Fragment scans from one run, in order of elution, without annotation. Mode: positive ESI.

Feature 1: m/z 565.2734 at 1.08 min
110.0733 | 402
135.0011 | 395
155.0805 | 740
203.0542 | 9999
204.0592 | 1271
221.0656 | 1605
225.0387 | 368
266.1108 | 383
383.1125 | 516
437.0575 | 341
463.1767 | 668
475.1747 | 311
478.1790 | 759
478.6812 | 402
503.8920 | 376
506.2295 | 338
514.7206 | 448
517.7414 | 341

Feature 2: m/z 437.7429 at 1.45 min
70.0636 | 1565
98.0599 | 2140
126.0544 | 2167
127.0867 | 9184
128.0886 | 1366
129.1021 | 6181
130.0479 | 1135
147.0771 | 2392
155.0815 | 9999
186.1258 | 4301
195.1130 | 1339
244.1292 | 9394
245.1357 | 1252
252.1355 | 2795
283.1765 | 6469
284.1791 | 1295
380.2287 | 7182
381.2354 | 2075

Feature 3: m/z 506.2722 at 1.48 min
70.0640 | 2165
110.0709 | 2710
115.0891 | 990
127.0866 | 9999
129.1017 | 1960
136.0695 | 1329
147.0780 | 2099
155.0818 | 8398
166.0601 | 1196
186.1257 | 2458
235.1184 | 2566
244.1308 | 8266
283.1740 | 2452
284.1864 | 983
332.1748 | 1316
341.1843 | 1196
429.2448 | 1256
504.7358 | 2080

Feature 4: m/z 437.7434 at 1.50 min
70.0651 | 2676
98.0597 | 1272
126.0553 | 2029
127.0867 | 9999
128.0900 | 861
129.1022 | 4211
147.0771 | 1648
155.0816 | 7441
156.0848 | 794
186.1242 | 3088
195.1129 | 1103
244.1299 | 6264
245.1325 | 1007
252.1346 | 1039
283.1773 | 4736
284.1815 | 929
380.2301 | 5312
381.2330 | 1301

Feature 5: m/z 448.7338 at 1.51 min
70.0641 | 1666
126.0564 | 1227
127.0859 | 9999
128.0902 | 895
136.0637 | 1919
155.0818 | 8510
156.0853 | 1002
226.1238 | 745
232.1068 | 643
244.1289 | 2573
252.1301 | 857
291.1414 | 1366
292.1266 | 1093
330.2121 | 675
371.6962 | 1147
388.1972 | 2224
389.1834 | 2481
420.2239 | 1726

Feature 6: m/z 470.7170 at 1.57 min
84.0824 | 565
98.0595 | 620
416.1842 | 1605
417.1957 | 751
467.7076 | 1418
468.2055 | 1301
470.7164 | 9999

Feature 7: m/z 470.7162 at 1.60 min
155.0818 | 873
189.0998 | 464
335.1559 | 554
416.1913 | 620
427.2126 | 482
450.2191 | 548
467.7065 | 1518
468.2004 | 1030
470.7153 | 9999

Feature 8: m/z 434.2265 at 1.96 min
70.0643 | 4135
98.0603 | 1612
126.0563 | 2053
127.0868 | 8656
128.0874 | 912
129.1020 | 3327
130.0513 | 995
147.0752 | 1400
155.0818 | 9999
186.1256 | 4111
195.1126 | 1882
244.1304 | 7319
252.1351 | 1483
283.1765 | 5512
380.2298 | 5541
381.2357 | 1166
385.7003 | 1166
434.2274 | 1011

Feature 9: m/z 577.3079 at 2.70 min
70.0649 | 1575
98.0597 | 856
126.0548 | 1664
127.0863 | 7387
155.0812 | 9999
156.0842 | 822
195.1130 | 1297
213.1228 | 1158
252.1341 | 2273
349.1873 | 1004
354.6918 | 1233
403.2192 | 2267
403.7206 | 1239
451.7436 | 1254
452.2461 | 752
500.2708 | 2573
500.7713 | 1727
551.2924 | 801

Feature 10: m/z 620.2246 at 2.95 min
86.0963 | 1196
269.9376 | 748
289.9457 | 763
291.9413 | 798
329.9607 | 642
331.9556 | 1145
351.9591 | 873
393.9695 | 2220
407.2283 | 1145
413.9749 | 1629
415.9750 | 1300
455.9879 | 1726
475.9934 | 1985
477.9890 | 3845
540.0050 | 9999
541.0082 | 1037
558.0159 | 3357
559.0236 | 613

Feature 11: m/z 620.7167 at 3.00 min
226.1191 | 2170
289.9431 | 665
323.1720 | 1226
331.9543 | 917
341.1802 | 1006
351.9608 | 918
393.9722 | 1997
413.9768 | 1104
415.9735 | 1344
438.2348 | 4763
439.2393 | 925
455.9889 | 2219
457.9837 | 695
475.9953 | 2278
477.9894 | 3593
540.0068 | 9999
541.0101 | 1088
558.0165 | 2949

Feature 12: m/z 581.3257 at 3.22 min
70.0651 | 1782
195.1134 | 784
197.1038 | 1033
213.1398 | 1322
214.1305 | 1664
247.1665 | 1352
261.1643 | 3693
279.1353 | 9999
280.1379 | 1875
295.6935 | 872
299.2193 | 870
309.6914 | 3549
310.1931 | 2047
327.2157 | 4067
328.2172 | 796
358.2174 | 1424
424.2680 | 854
529.3146 | 838

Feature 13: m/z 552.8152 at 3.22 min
70.0654 | 1655
129.1026 | 803
157.1091 | 1042
170.1307 | 1300
184.1269 | 5590
195.1134 | 938
233.1544 | 2076
242.2001 | 1260
246.1250 | 659
266.1504 | 828
270.1942 | 3071
279.1350 | 9999
280.1370 | 1492
281.1806 | 2484
282.1828 | 664
335.2096 | 921
367.2461 | 944
529.3132 | 1209

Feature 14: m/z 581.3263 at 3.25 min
70.0651 | 1575
195.1135 | 980
197.1035 | 1330
213.1385 | 973
214.1304 | 1598
247.1662 | 892
261.1636 | 3325
279.1357 | 9999
280.1369 | 1247
295.6920 | 760
299.2224 | 1034
309.6910 | 3518
310.1923 | 2106
327.2159 | 3435
335.2104 | 712
358.2180 | 936
407.2443 | 715
424.2676 | 769

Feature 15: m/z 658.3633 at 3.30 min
70.0650 | 1286
195.1129 | 959
233.1324 | 1042
279.1356 | 9999
280.1389 | 1792
324.2061 | 1700
330.1882 | 918
338.2023 | 3640
338.7011 | 1255
368.2061 | 1167
372.7307 | 958
386.7290 | 4431
387.2296 | 1949
435.2551 | 2106
435.7542 | 975
481.2889 | 1179
519.2990 | 976
544.2788 | 1463

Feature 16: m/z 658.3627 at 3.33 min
70.0651 | 1391
233.1308 | 809
279.1355 | 9999
280.1402 | 1692
324.2042 | 1138
330.1842 | 1186
338.2026 | 2990
338.7052 | 1838
368.2053 | 1826
372.7315 | 839
386.7286 | 3191
387.2295 | 2001
435.2526 | 1538
435.7555 | 1344
453.2905 | 817
481.2867 | 853
519.3010 | 840
544.2825 | 1113

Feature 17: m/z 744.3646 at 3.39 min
136.0771 | 697
147.0774 | 2541
183.1503 | 1185
211.1455 | 1380
226.1201 | 1589
227.1049 | 739
233.1296 | 776
244.1308 | 9999
245.1341 | 1133
258.1098 | 1579
261.1237 | 896
355.1640 | 774
374.2071 | 932
389.1843 | 2536
468.2490 | 633
614.2972 | 1007
631.3083 | 801
632.3096 | 1149

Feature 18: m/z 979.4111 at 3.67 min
86.0969 | 6679
157.0984 | 3020
167.0834 | 5668
185.0927 | 2793
203.1409 | 9340
228.1357 | 2492
254.1155 | 3891
280.1685 | 4738
298.1775 | 4365
339.1664 | 3274
411.2607 | 4060
453.2135 | 5107
500.3105 | 9999
501.3174 | 2925
582.2558 | 7231
583.2571 | 3188
587.3422 | 2785
697.2813 | 4763

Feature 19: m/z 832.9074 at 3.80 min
70.0656 | 493
101.0722 | 431
136.0764 | 885
193.0994 | 466
209.0938 | 433
227.1049 | 1305
229.1573 | 9999
230.1599 | 1407
244.1312 | 903
278.1155 | 480
339.2068 | 580
355.1656 | 3698
356.1666 | 771
389.1862 | 645
446.2078 | 469
583.3116 | 2407
584.3149 | 686
779.4349 | 555

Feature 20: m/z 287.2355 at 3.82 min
109.1020 | 258
110.0732 | 202
127.1123 | 2568
184.1713 | 9999
185.1747 | 1132

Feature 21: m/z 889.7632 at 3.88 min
136.0775 | 1222
147.0775 | 1518
211.1460 | 623
226.1205 | 1737
227.1040 | 911
233.1316 | 1240
244.1310 | 9999
245.1355 | 1012
261.1270 | 759
278.1520 | 1020
355.1638 | 2300
389.1862 | 3596
390.1879 | 638
486.2382 | 630
614.2959 | 1323
615.2968 | 691
632.3109 | 746
857.4171 | 1060

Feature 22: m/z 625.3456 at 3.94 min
120.0819 | 258
393.9745 | 288
413.9800 | 242
455.9921 | 237
475.9976 | 224
477.9953 | 507
540.0114 | 1288
541.0108 | 243
558.0209 | 361
622.0334 | 9999
623.0365 | 2541

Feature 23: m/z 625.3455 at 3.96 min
120.0809 | 202
393.9727 | 300
455.9923 | 209
475.9976 | 298
477.9936 | 550
540.0092 | 1246
541.0137 | 251
558.0219 | 504
622.0340 | 9999
623.0367 | 2484

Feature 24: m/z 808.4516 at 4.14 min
120.0812 | 5571
233.1658 | 3205
261.1625 | 4960
312.1590 | 8012
330.1707 | 9999
348.1958 | 3388
431.2333 | 2320
443.2627 | 2685
449.2454 | 2610
459.2268 | 2280
477.2403 | 8891
562.3279 | 3357
563.3326 | 2499
572.3116 | 4772
590.3262 | 9018
591.3292 | 3361
685.3981 | 3574
703.4113 | 4321

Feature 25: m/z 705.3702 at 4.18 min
110.0732 | 2190
155.0836 | 4067
166.0641 | 1515
197.1054 | 2074
207.1274 | 1341
208.0748 | 1784
225.1014 | 9999
226.1036 | 1242
235.1219 | 3147
268.1679 | 2595
372.1711 | 2688
399.2654 | 5317
424.7125 | 1532
501.2165 | 3217
614.3022 | 2578
640.3182 | 1192
644.0137 | 1194
705.3722 | 3923

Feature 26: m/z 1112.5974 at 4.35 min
167.1221 | 915
195.1170 | 906
264.1758 | 1002
279.1363 | 984
376.1931 | 5917
377.1964 | 1160
473.2449 | 7504
474.2494 | 1927
570.2989 | 5566
571.3040 | 2325
667.3537 | 8520
668.3574 | 3049
764.4056 | 903
765.4089 | 900
861.4586 | 9999
862.4621 | 5200
863.4682 | 1778
1112.5813 | 1593

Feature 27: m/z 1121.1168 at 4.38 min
195.1158 | 1507
264.1739 | 1434
279.1398 | 2035
323.1738 | 1708
339.2084 | 1521
376.1906 | 2195
473.2431 | 7470
474.2514 | 2101
570.2946 | 4663
571.3017 | 1754
667.3497 | 8686
668.3601 | 3149
861.4607 | 9999
862.4656 | 4824
863.4695 | 1388
953.9744 | 1781
954.4954 | 1615
1024.5381 | 1734

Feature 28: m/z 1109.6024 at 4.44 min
226.1220 | 2627
264.1741 | 2304
323.1749 | 2253
415.2357 | 2181
438.2436 | 4660
517.2818 | 2261
535.2926 | 4150
557.3180 | 1867
596.8245 | 3252
597.3257 | 2634
614.3446 | 4785
632.3499 | 3757
729.4033 | 9999
730.4025 | 3828
732.3726 | 2815
876.4767 | 2304
1095.5775 | 6650
1096.5807 | 5063

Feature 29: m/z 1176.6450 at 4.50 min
195.1153 | 1754
226.1229 | 1987
323.1748 | 2023
339.2071 | 1382
341.1873 | 1821
420.2328 | 1889
438.2410 | 5458
439.2463 | 1706
535.2941 | 5878
536.2995 | 1863
614.3369 | 2890
632.3478 | 4206
662.3731 | 1795
729.4027 | 9999
730.4039 | 3891
731.4039 | 1510
876.4758 | 1383
1024.5414 | 1931

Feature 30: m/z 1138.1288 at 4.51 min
226.1231 | 1797
323.1778 | 4138
341.1864 | 2534
415.2287 | 2219
438.2449 | 5917
439.2395 | 1422
507.3011 | 1697
535.2956 | 6049
536.3000 | 2201
557.3175 | 2108
614.3385 | 3371
632.3461 | 3901
653.3624 | 1593
729.4020 | 9999
730.4073 | 3610
876.4680 | 1483
1024.5383 | 3137
1025.5504 | 1815

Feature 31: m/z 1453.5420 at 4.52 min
226.1205 | 582
341.1873 | 495
420.2306 | 745
438.2404 | 2553
439.2452 | 743
535.2955 | 4231
536.2981 | 1742
614.3394 | 1261
615.3378 | 503
632.3507 | 2837
633.3497 | 1202
729.4028 | 9999
730.4065 | 4853
731.4083 | 1074
876.4770 | 856
877.4734 | 743
1259.0291 | 822
1259.3574 | 633

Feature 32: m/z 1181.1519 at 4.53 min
195.1171 | 1975
323.1772 | 1673
339.2080 | 1842
341.1877 | 1774
438.2414 | 5297
535.2956 | 6962
536.2991 | 1919
614.3395 | 3032
632.3477 | 4130
633.3492 | 1972
661.3741 | 1774
662.3734 | 1670
729.4025 | 9999
730.4050 | 5620
876.4745 | 1925
1024.5371 | 1608
1121.6012 | 1805
1121.9396 | 2042

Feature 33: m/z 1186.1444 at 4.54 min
195.1168 | 1997
323.1771 | 1849
339.2072 | 2619
438.2419 | 4502
535.2958 | 5078
536.2957 | 1494
614.3364 | 2370
632.3501 | 3879
661.3786 | 2141
662.3754 | 1765
729.4016 | 9999
730.4063 | 4157
731.4091 | 1553
1024.5408 | 1980
1121.2700 | 1606
1121.6041 | 3393
1121.9397 | 3510
1122.2729 | 2942

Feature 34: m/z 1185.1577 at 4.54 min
195.1159 | 2705
323.1764 | 2224
339.2068 | 2208
438.2413 | 4631
535.2944 | 5712
536.2971 | 2042
614.3378 | 2566
632.3465 | 3901
633.3503 | 1749
661.3762 | 1876
729.4031 | 9999
730.4062 | 5654
1024.5426 | 1954
1056.9010 | 1771
1121.2664 | 2008
1121.6045 | 4038
1121.9404 | 4130
1122.2734 | 2934

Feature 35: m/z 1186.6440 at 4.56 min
195.1175 | 2707
226.1235 | 2108
268.1703 | 1887
323.1762 | 2335
339.2068 | 2156
341.1897 | 1850
438.2408 | 5058
535.2949 | 6132
536.2949 | 2143
614.3433 | 2398
632.3465 | 3603
729.4028 | 9999
730.4052 | 4397
1024.5400 | 2629
1121.6053 | 4196
1121.9410 | 3122
1122.2739 | 2671
1122.6053 | 1866

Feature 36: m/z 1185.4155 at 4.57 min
264.1754 | 2049
323.1773 | 1887
339.2059 | 2459
341.1895 | 2049
438.2409 | 5048
535.2960 | 5019
614.3413 | 2729
632.3477 | 4096
662.3784 | 1752
729.4039 | 9999
730.4032 | 5756
731.4087 | 2307
876.4782 | 2021
1024.5338 | 2225
1057.2357 | 1722
1121.6077 | 3210
1121.9414 | 3857
1122.2728 | 2060

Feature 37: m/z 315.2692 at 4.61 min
155.1457 | 1178
212.2042 | 9999
213.2075 | 1269

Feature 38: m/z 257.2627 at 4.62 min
105.0361 | 1870
155.1447 | 2480
212.2035 | 9999
213.2100 | 889

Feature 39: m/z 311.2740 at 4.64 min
83.0867 | 845
98.0981 | 581
100.1134 | 9999
101.1160 | 503
107.0874 | 486
110.0976 | 419
117.1399 | 796
124.1151 | 313
149.1352 | 570
155.1443 | 336
166.1613 | 4934
167.1639 | 420
194.1571 | 1902
212.1671 | 1920
212.2039 | 1163
293.2632 | 7226
294.2655 | 857
311.2745 | 4628

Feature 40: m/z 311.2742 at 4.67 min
80.9532 | 314
81.0721 | 371
100.1134 | 9999
117.1396 | 1128
121.1056 | 391
145.1014 | 330
149.1356 | 497
166.1611 | 3200
194.1556 | 2428
212.1687 | 1642
293.2618 | 5034
294.2660 | 595
311.2724 | 3486

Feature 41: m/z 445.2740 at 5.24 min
147.1193 | 567
160.9846 | 772
163.0152 | 538
183.1721 | 680
188.0357 | 644
206.0475 | 4533
207.0455 | 666
240.2345 | 9999
241.2376 | 2090
294.9328 | 581
307.2719 | 2217
337.0248 | 2295
393.0854 | 1197
445.2782 | 1048

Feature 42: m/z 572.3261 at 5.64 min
120.9565 | 5839
122.9545 | 242
138.9682 | 313
142.9378 | 729
289.1449 | 9999
290.1479 | 1321
291.1429 | 445
307.1589 | 233
311.1286 | 2693

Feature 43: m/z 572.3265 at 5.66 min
120.9563 | 6030
138.9664 | 290
142.9384 | 712
289.1453 | 9999
290.1487 | 1262
291.1422 | 435
307.1541 | 403
311.1285 | 3144

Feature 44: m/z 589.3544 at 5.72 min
120.9564 | 4646
122.9525 | 212
136.9211 | 424
142.9394 | 630
154.9319 | 485
172.9416 | 302
190.9533 | 249
289.1451 | 9999
290.1477 | 1656
291.1421 | 434
305.1104 | 318
307.1571 | 290
311.1263 | 3774
323.1197 | 435
341.1302 | 465
359.1398 | 318

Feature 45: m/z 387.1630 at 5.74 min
136.9215 | 9999
138.9159 | 434
154.9328 | 6723
172.9424 | 3303
174.9401 | 474
175.0154 | 2776
190.9539 | 1366
208.9639 | 588
225.1520 | 367
261.1736 | 389
275.0705 | 377
305.1092 | 1960
306.1144 | 377
323.1202 | 2029
331.1335 | 1089
341.1320 | 2463
342.1345 | 386
359.1407 | 782

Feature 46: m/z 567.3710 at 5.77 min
120.9565 | 6562
284.1897 | 8695
285.1906 | 1179
286.1885 | 668
289.1448 | 9999
307.1519 | 749
330.1769 | 493

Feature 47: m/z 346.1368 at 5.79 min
136.9211 | 9999
138.9166 | 381
154.9321 | 6337
156.9292 | 530
172.9421 | 4174
190.9528 | 1367
208.9659 | 245
243.1640 | 355
261.1752 | 472
305.1143 | 432
323.1202 | 608
341.1324 | 568

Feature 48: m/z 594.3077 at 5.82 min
120.9568 | 222
142.9386 | 1858
289.1450 | 365
291.1443 | 300
311.1271 | 9999
312.1304 | 1813
313.1268 | 564
329.1372 | 424

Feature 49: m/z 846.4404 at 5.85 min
119.0852 | 4299
120.0873 | 478
129.0547 | 444
135.0806 | 1214
142.9395 | 431
147.0664 | 245
281.1400 | 1124
282.1442 | 221
311.1268 | 9999
312.1323 | 1173
313.1262 | 614
329.1392 | 362
415.2136 | 2683
416.2162 | 745
437.1914 | 403

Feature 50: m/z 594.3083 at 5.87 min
120.9568 | 323
142.9385 | 1405
289.1441 | 394
291.1420 | 350
311.1273 | 9999
312.1298 | 1407
313.1234 | 410
329.1362 | 364

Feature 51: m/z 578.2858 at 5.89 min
142.9386 | 2143
311.1271 | 9999
312.1298 | 1263
313.1246 | 559
329.1351 | 363

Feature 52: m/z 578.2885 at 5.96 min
142.9381 | 2420
311.1270 | 9999
312.1295 | 1172
313.1273 | 516
329.1360 | 645

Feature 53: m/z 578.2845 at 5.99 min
142.9385 | 2595
311.1270 | 9999
312.1302 | 1610
313.1254 | 740
329.1372 | 605

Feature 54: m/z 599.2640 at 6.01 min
142.9383 | 2978
144.9365 | 209
311.1274 | 9999
312.1306 | 1130
313.1230 | 1715
314.1246 | 291
329.1343 | 498
599.2623 | 486

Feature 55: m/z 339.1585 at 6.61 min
140.9175 | 535
142.9390 | 9999
296.2932 | 2123
297.2333 | 562
337.3239 | 464
339.1596 | 3696

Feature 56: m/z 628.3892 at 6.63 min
120.9565 | 7363
138.9678 | 491
142.9389 | 1211
220.0407 | 215
312.2201 | 210
317.1759 | 9999
318.1802 | 1456
319.1701 | 503
339.0871 | 202
339.1580 | 7333
357.1698 | 353
369.1637 | 202
542.3359 | 217
625.0344 | 207

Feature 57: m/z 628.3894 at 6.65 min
120.9572 | 5092
122.9538 | 459
136.9239 | 251
142.9386 | 1163
317.1766 | 9999
318.1795 | 1822
319.1734 | 239
335.1900 | 217
339.1585 | 6489
369.1613 | 473
625.0319 | 406

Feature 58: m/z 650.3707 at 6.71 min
142.9393 | 1190
339.1582 | 9999
340.1619 | 1759
341.1559 | 406
357.1673 | 326

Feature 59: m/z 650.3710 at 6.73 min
142.9383 | 1274
339.1579 | 9999
340.1621 | 1694
341.1577 | 445
357.1679 | 318

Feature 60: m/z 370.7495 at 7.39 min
141.0451 | 600
180.9597 | 748
324.3335 | 693
325.2643 | 982
351.2828 | 9999
352.2794 | 1177
353.2828 | 1582

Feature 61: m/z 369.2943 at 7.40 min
136.9303 | 239
141.0484 | 261
153.0463 | 232
325.2756 | 410
326.2697 | 206
351.2856 | 4043
352.2863 | 1211
353.2868 | 218
369.2939 | 9999

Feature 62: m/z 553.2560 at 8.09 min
199.1341 | 256
419.1859 | 603
420.1831 | 244
550.6298 | 2403
551.3116 | 235
551.5052 | 395
551.6328 | 1456
553.2550 | 9999

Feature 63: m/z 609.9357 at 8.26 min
157.1250 | 3115
184.0728 | 9999
233.1753 | 5000
283.2674 | 3564
389.2498 | 5615
447.2903 | 9018
505.3383 | 7826

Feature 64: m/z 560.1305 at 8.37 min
224.0603 | 1453
225.0618 | 1778
227.0375 | 1700
287.0221 | 1453
357.0631 | 1283
359.0669 | 1313
560.1362 | 9999

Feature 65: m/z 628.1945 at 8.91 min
73.0470 | 934
207.0325 | 1016
223.0640 | 5224
224.0648 | 1209
225.0442 | 2641
266.9999 | 2132
281.0513 | 2119
285.0101 | 4145
286.0110 | 1019
299.0621 | 4514
300.0631 | 1161
341.0169 | 1087
355.0698 | 9999
356.0707 | 3530
357.0669 | 1681
359.0286 | 2057
360.0285 | 851
371.1017 | 1893

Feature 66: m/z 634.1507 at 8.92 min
223.0619 | 1334
224.0659 | 1594
225.0549 | 1594
269.9950 | 911
284.0553 | 1040
286.0079 | 1320
287.0047 | 1412
288.0082 | 1054
299.0643 | 1470
300.0685 | 989
301.0569 | 1255
355.0701 | 1209
356.0720 | 3253
357.0699 | 3553
358.0685 | 2939
359.0717 | 930
373.0993 | 1138
634.1510 | 9999

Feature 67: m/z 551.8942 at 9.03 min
89.0597 | 4625
133.0835 | 5482
225.0464 | 6719
298.3489 | 9999
309.2807 | 5805
355.0652 | 5161

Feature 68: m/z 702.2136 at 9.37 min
184.0734 | 2668
223.0636 | 3625
225.0439 | 1642
266.9986 | 1372
281.0519 | 2223
285.0104 | 2364
297.0834 | 952
299.0624 | 3586
339.2902 | 936
341.0181 | 2176
355.0707 | 9999
356.0713 | 3257
357.0678 | 1824
359.0296 | 3513
360.0287 | 1124
371.1015 | 2196
429.0898 | 2397
563.5401 | 3195

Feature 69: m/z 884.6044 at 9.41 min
184.0731 | 105
283.0214 | 54
305.9816 | 202
341.3049 | 60
627.5350 | 196
882.4919 | 61
884.6063 | 9999

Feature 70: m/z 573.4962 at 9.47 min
236.2394 | 213
252.2679 | 318
264.2678 | 495
282.2821 | 330
559.4617 | 213
571.4367 | 251
573.4960 | 9999

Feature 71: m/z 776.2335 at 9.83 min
223.0641 | 2800
225.0439 | 1034
266.9995 | 1020
281.0507 | 2053
285.0100 | 2348
297.0829 | 1099
299.0627 | 3708
300.0638 | 1127
341.0188 | 1913
355.0702 | 9999
356.0709 | 3574
357.0686 | 2184
359.0284 | 2842
360.0297 | 1107
371.1013 | 2917
372.1023 | 1047
429.0883 | 2223
430.0903 | 918

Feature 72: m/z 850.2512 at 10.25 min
223.0642 | 2291
266.9994 | 796
281.0505 | 1289
285.0109 | 1295
299.0612 | 2636
300.0633 | 882
341.0193 | 1350
355.0707 | 9999
356.0711 | 3391
357.0695 | 1911
359.0286 | 2639
360.0286 | 794
371.1016 | 3811
372.1024 | 1324
373.0955 | 884
429.0884 | 2228
430.0892 | 1023
445.1196 | 895

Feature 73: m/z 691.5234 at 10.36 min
128.0310 | 472
184.0757 | 743
327.3028 | 434
435.2834 | 834
449.2963 | 718
533.4927 | 463
550.5182 | 4841
551.5254 | 1778
552.5370 | 4797
553.5308 | 1629
604.4773 | 472
647.3674 | 2575
648.3645 | 593
673.5079 | 482
688.6268 | 2602
689.5226 | 458
689.6236 | 1205
691.5208 | 9999

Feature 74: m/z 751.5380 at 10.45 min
129.0560 | 541
306.2620 | 567
307.3152 | 554
361.2742 | 3767
362.2787 | 1306
363.2860 | 1372
387.2925 | 1589
392.2937 | 1009
495.2997 | 1260
497.3029 | 738
498.3071 | 508
618.5872 | 574
749.5118 | 686
749.5621 | 871
751.5338 | 9999

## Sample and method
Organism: Homo sapiens
Mass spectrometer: maXis
Extract: methanol
Treatment: after tooth brushing
Material: saliva
Time: time point 2
Study: SEED - Saliva Metabolomics
Keywords: SEED, Saliva
